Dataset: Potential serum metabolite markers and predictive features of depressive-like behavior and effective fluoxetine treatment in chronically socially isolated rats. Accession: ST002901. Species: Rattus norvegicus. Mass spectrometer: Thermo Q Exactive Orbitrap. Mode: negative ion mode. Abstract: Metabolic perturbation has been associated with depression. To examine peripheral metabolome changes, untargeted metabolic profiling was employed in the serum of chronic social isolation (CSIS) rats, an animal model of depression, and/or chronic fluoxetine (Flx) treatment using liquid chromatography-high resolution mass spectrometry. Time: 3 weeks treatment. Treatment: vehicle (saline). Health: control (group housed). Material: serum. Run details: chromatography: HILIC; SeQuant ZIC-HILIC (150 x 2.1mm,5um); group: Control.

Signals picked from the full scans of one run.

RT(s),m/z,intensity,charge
339,152.9987,4.4e4,-
339,159.0336,3.4e4,-
339,111.0101,3.1e4,-
339,595.3849,1.9e4,-
339,60.0004,1.9e4,-
339,265.0111,1.6e4,-
343,269.0667,9.2e4,1
343,481.0012,7.7e4,-
343,158.0469,7.1e4,-
343,755.2900,5.9e4,-
343,85.0300,5.7e4,-
343,188.9871,5.6e4,-
343,516.1387,3.4e4,-
343,324.9750,3.0e4,-
343,89.0012,1.8e4,-
343,116.9221,1.3e4,-
346,308.1173,3.4e5,1
346,473.1809,1.8e5,-
346,231.0989,1.5e5,1
346,533.1442,1.3e5,-
346,567.1294,1.2e5,-
346,89.0153,6.0e4,-
346,155.0474,5.1e4,-
346,218.0357,1.5e4,-
349,173.0576,3.5e5,1
349,619.2722,2.5e5,1
349,232.9764,2.5e5,1
349,507.1649,1.3e5,1
349,653.2566,1.2e5,1
349,235.0687,1.1e5,-
349,208.0621,1.1e5,-
349,157.0376,9.6e4,-
349,236.9714,7.4e4,-
349,807.4309,5.3e4,1
349,626.2890,2.7e4,-
349,164.0728,2.6e4,-
349,114.0210,2.4e4,-
349,364.0979,2.2e4,-
349,216.1098,2.1e4,-
349,291.1586,2.0e4,-
349,149.0617,1.8e4,-
349,372.1283,1.3e4,-
349,115.0161,1.1e4,-
352,389.1202,2.9e5,1
352,336.1518,2.3e5,1
352,282.1346,1.9e5,1
352,206.0827,1.5e5,1
352,502.1569,7.6e4,1
352,362.1013,7.6e4,-
352,444.3330,6.2e4,-
352,186.0931,6.0e4,-
352,219.0322,5.7e4,-
352,144.0830,5.3e4,-
352,303.0544,4.9e4,-
352,399.1473,4.4e4,-
352,432.1511,3.8e4,-
352,311.0772,3.5e4,-
352,364.0167,3.1e4,-
352,663.2844,3.0e4,-
352,255.2332,2.8e4,-
352,511.2545,2.7e4,-
352,126.0209,2.4e4,-
352,424.1429,2.0e4,-
352,411.1021,1.8e4,-
352,641.2536,1.6e4,-
352,99.0462,1.4e4,-
352,440.1366,1.3e4,-
352,304.0495,1.1e4,-
352,164.9871,1.1e4,-
356,119.0362,5.8e5,-
356,839.4013,3.7e4,-
356,773.5341,3.0e4,-
356,361.1502,2.6e4,-
356,269.9474,1.8e4,-
356,579.3900,1.5e4,-
356,378.1593,1.5e4,-
356,100.0413,1.4e4,-
356,108.0468,1.3e4,-
359,251.0861,3.3e5,1
359,92.0351,2.3e5,-
359,142.0520,1.9e5,1
359,805.4164,1.3e5,1
359,71.0139,1.3e5,-
359,544.2339,4.4e4,-
359,747.5184,4.1e4,1
359,186.0417,3.8e4,-
359,185.0575,3.4e4,-
359,745.5037,3.3e4,-
359,230.0131,2.6e4,-
359,133.0206,2.4e4,-
359,135.0308,2.2e4,-
359,133.0102,2.2e4,-
359,119.0264,1.6e4,-
362,188.0361,1.8e5,-
362,204.0518,1.6e5,-
362,280.0785,8.9e4,-
362,347.0982,8.0e4,-
362,137.0367,7.0e4,-
362,89.0347,6.6e4,-
362,93.0101,4.4e4,-
362,183.0055,3.7e4,-
362,261.0726,3.6e4,-
362,190.0729,2.9e4,-
362,173.0939,2.5e4,-
362,181.0185,1.8e4,-
362,263.0773,1.6e4,-
362,155.9530,1.5e4,-
362,195.0340,1.5e4,-
362,156.0063,1.2e4,-
362,484.1665,8.5e3,-
366,103.0411,4.1e5,-
366,328.1169,3.1e5,1
366,510.2304,3.1e5,1
366,468.1721,2.2e5,1
366,152.1091,1.9e5,1
366,398.1667,1.6e5,1
366,115.0778,1.5e5,-
366,191.0206,1.4e5,1
366,390.1576,8.8e4,1
366,89.0474,8.6e4,-
366,607.2696,8.1e4,1
366,140.1093,5.7e4,-
366,406.1525,5.0e4,-
366,481.1826,4.8e4,-
366,454.0445,4.8e4,-
366,134.0988,4.5e4,-
366,392.0658,4.3e4,-
366,350.1278,4.3e4,-
366,110.0988,4.0e4,-
366,456.0418,3.4e4,-
366,629.2991,3.3e4,-
366,194.1193,3.1e4,-
366,230.1400,2.7e4,-
366,254.1643,2.7e4,-
366,199.0731,2.5e4,-
366,433.0679,2.4e4,-
366,294.1557,2.3e4,-
366,479.1881,2.3e4,-
366,359.1348,2.2e4,-
366,601.2650,2.1e4,-
366,236.0602,1.9e4,-
366,261.0430,1.7e4,-
366,389.1611,1.7e4,-
366,317.0080,1.4e4,-
366,378.1211,1.3e4,-
366,253.0352,8.7e3,-
369,248.1504,4.9e5,1
369,299.1572,3.2e5,1
369,280.0859,1.9e5,-
369,447.1341,1.4e5,-
369,592.3047,1.3e5,1
369,301.0563,1.2e5,1
369,309.0438,8.6e4,-
369,362.1531,6.6e4,-
369,130.0885,5.9e4,-
369,426.1619,5.5e4,-
369,179.1159,5.0e4,-
369,740.2826,4.7e4,-
369,360.1278,4.2e4,-
369,138.0320,4.1e4,-
369,510.2521,3.6e4,-
369,527.1551,3.5e4,-
369,382.1722,3.1e4,-
369,276.0181,2.7e4,-
369,416.1231,2.6e4,-
369,136.0415,2.5e4,-
369,412.1825,2.3e4,-
369,73.0365,2.1e4,-
369,170.1195,2.0e4,-
369,352.1435,1.7e4,-
369,434.1475,1.6e4,-
369,405.1847,1.2e4,-
369,410.1641,1.1e4,-
369,179.0358,9.7e3,-
372,246.9919,3.8e5,1
372,286.0026,3.4e5,-
372,71.0139,1.1e5,-
372,594.2035,3.5e4,-
372,472.2033,3.3e4,-
372,590.2462,2.3e4,-
372,346.1678,1.9e4,-
372,405.1564,1.5e4,-
372,298.1541,1.1e4,-
376,250.0641,2.9e5,-
376,75.0090,1.6e5,-
376,221.0671,1.0e5,-
376,89.0028,9.8e4,-
376,268.0495,9.7e4,-
376,252.0612,9.1e4,-
376,305.0335,7.3e4,-
376,153.0204,6.8e4,-
376,377.1178,5.7e4,-
376,288.1090,4.9e4,-
376,414.0320,4.7e4,-
376,723.4972,2.8e4,-
376,294.6192,2.1e4,-
376,89.0112,2.0e4,-
376,440.1772,2.0e4,-
376,217.9922,1.5e4,-
376,146.9842,1.1e4,-
376,165.0313,9.3e3,-
376,201.0388,9.1e3,-
376,240.9788,8.7e3,-
379,109.0308,6.2e4,-
379,157.0264,5.3e4,-
379,247.0028,4.8e4,-
379,642.2616,3.7e4,-
379,173.0827,3.0e4,-
379,764.5240,2.1e4,-
379,695.4666,1.8e4,-
379,276.1088,1.4e4,-
379,260.0022,1.2e4,-
379,80.9752,9.7e3,-
382,278.0702,7.9e4,-
382,738.5085,5.4e4,1
382,293.6298,3.9e4,-
382,348.1124,3.7e4,-
382,229.0831,3.5e4,-
382,195.8116,2.9e4,-
382,586.2148,2.9e4,-
382,292.6037,2.7e4,-
382,113.0370,2.1e4,-
382,248.9219,2.0e4,-
382,767.5432,1.6e4,-
382,420.1484,1.1e4,-
382,98.0257,1.1e4,-
386,395.0805,3.3e5,-
386,126.9372,2.4e5,-
386,482.1337,2.0e5,-
386,346.1078,9.0e4,-
386,130.0521,6.9e4,-
386,115.0221,2.3e4,-
386,699.4970,1.6e4,-
386,373.0926,1.5e4,-
386,188.0462,1.4e4,-
386,180.0604,1.2e4,-
389,313.0929,4.3e5,-
389,92.0351,3.0e5,-
389,129.0570,2.8e5,-
389,379.0129,1.9e5,-
389,212.0418,1.8e5,-
389,75.0089,1.6e5,-
389,807.4330,1.2e5,-
389,363.1119,8.0e4,-
389,312.0581,5.9e4,-
389,442.1931,5.3e4,-
389,263.0580,4.8e4,-
389,671.4659,3.7e4,1
389,714.5086,2.5e4,-
389,204.0408,1.7e4,-
389,287.9578,1.3e4,-
389,297.0637,1.2e4,-
392,91.0043,5.8e5,-
392,236.0487,5.5e5,1
392,480.1146,2.6e5,-
392,185.0230,1.2e5,-
392,247.0631,9.5e4,-
392,74.0249,7.5e4,-
392,306.1014,6.7e4,-
392,89.0161,6.6e4,-
392,89.0356,5.8e4,-
392,89.0137,3.9e4,-
392,246.0669,3.0e4,-
392,238.9869,1.7e4,-
395,246.0078,3.2e5,-
395,710.2670,2.0e5,1
395,433.1139,1.9e5,-
395,453.0958,1.7e5,-
395,266.0672,1.6e5,-
395,220.9878,9.9e4,-
395,89.0473,9.1e4,-
395,203.0681,7.7e4,-
395,247.0280,5.5e4,-
395,89.0336,5.2e4,-
395,255.9921,4.8e4,-
395,295.0127,3.7e4,-
395,380.1747,3.4e4,-
395,206.9974,3.2e4,-
395,512.1433,3.2e4,-
395,369.1194,3.1e4,-
395,117.9300,2.7e4,-
395,133.0207,2.6e4,-
395,126.9063,2.4e4,-
395,219.0514,2.2e4,-
395,321.1191,1.8e4,-
395,173.0465,1.6e4,-
395,125.0256,1.5e4,-
395,79.9558,1.4e4,-
395,137.9878,1.4e4,-
395,138.9719,1.2e4,-
395,138.0572,1.1e4,-
395,204.0883,1.0e4,-
399,163.0622,4.0e5,-
399,213.9765,2.9e5,-
399,376.6431,2.5e5,2
399,269.0877,2.4e5,1
399,164.0589,2.2e5,-
399,116.9299,2.1e5,-
399,279.6141,2.0e5,-
399,113.0258,1.8e5,-
399,512.2682,1.6e5,1
399,157.0154,1.5e5,-
399,456.2088,1.3e5,-
399,280.6221,1.3e5,2
399,345.0397,1.3e5,-
399,228.0103,1.3e5,2
399,251.0774,1.2e5,-
399,337.0391,8.5e4,-
399,310.0966,8.4e4,-
399,265.1477,6.9e4,-
399,205.0359,6.4e4,-
399,110.9771,6.2e4,-
399,146.0293,6.0e4,-
399,278.6061,5.9e4,2
399,159.0309,5.2e4,-
399,136.9926,4.9e4,-
399,318.0047,4.9e4,-
399,168.0337,4.5e4,-
399,291.1084,4.5e4,-
399,135.0311,4.1e4,-
399,248.0800,3.9e4,-
399,63.9925,3.8e4,-
399,160.0262,3.6e4,-
399,138.0208,3.5e4,-
399,324.9653,3.5e4,-
399,191.0570,3.5e4,-
399,264.0546,3.3e4,-
399,168.0163,3.2e4,-
399,262.9862,3.2e4,-
399,350.0987,3.0e4,-
399,96.9610,2.9e4,-
399,164.8919,2.6e4,-
399,309.1739,2.5e4,-
399,391.0882,2.4e4,-
399,69.0346,2.3e4,-
399,129.9769,2.2e4,-
399,176.8442,2.2e4,-
399,203.0569,2.0e4,-
399,240.9790,1.6e4,-
399,329.9686,1.4e4,-
399,129.0400,1.3e4,-
399,139.0160,1.1e4,-
402,215.0334,4.3e5,1
402,222.0809,2.9e5,-
402,164.0398,1.5e5,-
402,301.0564,1.5e5,-
402,71.0139,1.5e5,-
402,261.0786,1.5e5,-
402,277.0736,1.1e5,-
402,373.0347,9.7e4,-
402,790.5400,9.7e4,1
402,792.5546,9.0e4,1
402,160.8980,9.0e4,-
402,72.9932,6.7e4,-
402,300.0394,6.6e4,-
402,199.0291,6.1e4,-
402,218.0673,5.9e4,-
402,162.8950,5.6e4,-
402,157.8730,5.6e4,-
402,305.0684,5.5e4,-
402,157.0126,5.1e4,-
402,189.0412,5.0e4,-
402,166.0155,4.6e4,-
402,336.1120,4.5e4,-
402,347.0785,4.3e4,-
402,201.0233,4.2e4,-
402,311.1687,4.1e4,-
402,754.2942,4.0e4,-
402,361.1502,3.8e4,-
402,788.5246,3.5e4,-
402,119.9482,3.5e4,-
402,204.0519,3.4e4,-
402,281.0846,3.4e4,-
402,259.9629,3.1e4,-
402,88.0046,3.1e4,-
402,140.0113,2.9e4,-
402,163.9092,2.9e4,-
402,102.9579,2.6e4,-
402,260.0825,2.6e4,-
402,232.9319,2.4e4,-
402,99.0097,2.4e4,-
402,144.9605,2.2e4,-
402,189.9978,2.1e4,-
402,94.9816,1.9e4,-
402,276.0771,1.9e4,-
402,90.0196,1.5e4,-
402,84.9911,1.3e4,-
402,227.0236,1.2e4,-
402,230.0356,1.1e4,-
405,216.0994,5.7e5,1
405,808.5506,1.2e5,-
405,173.0940,9.5e4,-
405,242.0521,8.6e4,-
405,162.8402,5.5e4,-
405,197.0132,5.4e4,-
405,160.8430,4.7e4,-
405,131.0838,3.7e4,-
405,247.0829,2.3e4,-
405,320.0808,1.7e4,-
409,182.9976,1.0e5,-
